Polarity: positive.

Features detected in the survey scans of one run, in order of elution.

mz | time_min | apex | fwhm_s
123.040 | 2.58 | 3.8e4 | 12
168.123 | 2.60 | 2.7e5 | 35
496.127 | 2.60 | 2.3e5 | 48
574.104 | 2.60 | 1.4e5 | 51
457.075 | 2.60 | 1.1e5 | 56
470.096 | 2.60 | 8.8e4 | 26
527.158 | 2.60 | 4.9e4 | 15
213.123 | 2.60 | 4.8e4 | 14
198.053 | 2.60 | 3.9e4 | 11
506.116 | 2.63 | 3.2e5 | 54
518.188 | 2.63 | 3.2e5 | 45
528.098 | 2.63 | 2.3e5 | 50
130.086 | 2.63 | 2.2e5 | 44
565.165 | 2.63 | 1.7e5 | 51
523.143 | 2.63 | 1.3e5 | 44
230.066 | 2.63 | 1.2e5 | 18
610.175 | 2.63 | 1.2e5 | 32
542.187 | 2.63 | 7.1e4 | 26
240.143 | 2.63 | 6.2e4 | 47
207.017 | 2.63 | 5.7e4 | 29
128.071 | 2.63 | 5.6e4 | 29
193.159 | 2.63 | 4.3e4 | 12
469.120 | 2.65 | 1.4e5 | 56
473.071 | 2.65 | 6.8e4 | 44
110.024 | 2.68 | 2.3e5 | 41
100.076 | 2.68 | 1.7e5 | 48
332.331 | 2.68 | 1.6e5 | 57
453.124 | 2.68 | 1.4e5 | 59
269.074 | 2.68 | 1.3e5 | 38
95.024 | 2.68 | 1.2e5 | 39
133.086 | 2.68 | 8.2e4 | 50
101.071 | 2.68 | 7.2e4 | 30
259.042 | 2.68 | 7.0e4 | 18
237.160 | 2.68 | 6.3e4 | 32
228.048 | 2.70 | 4.4e5 | 39
89.060 | 2.70 | 6.7e4 | 29
261.058 | 2.70 | 6.0e4 | 12
152.100 | 2.73 | 8.3e4 | 15
113.035 | 2.73 | 6.6e4 | 17
497.068 | 2.73 | 6.3e4 | 45
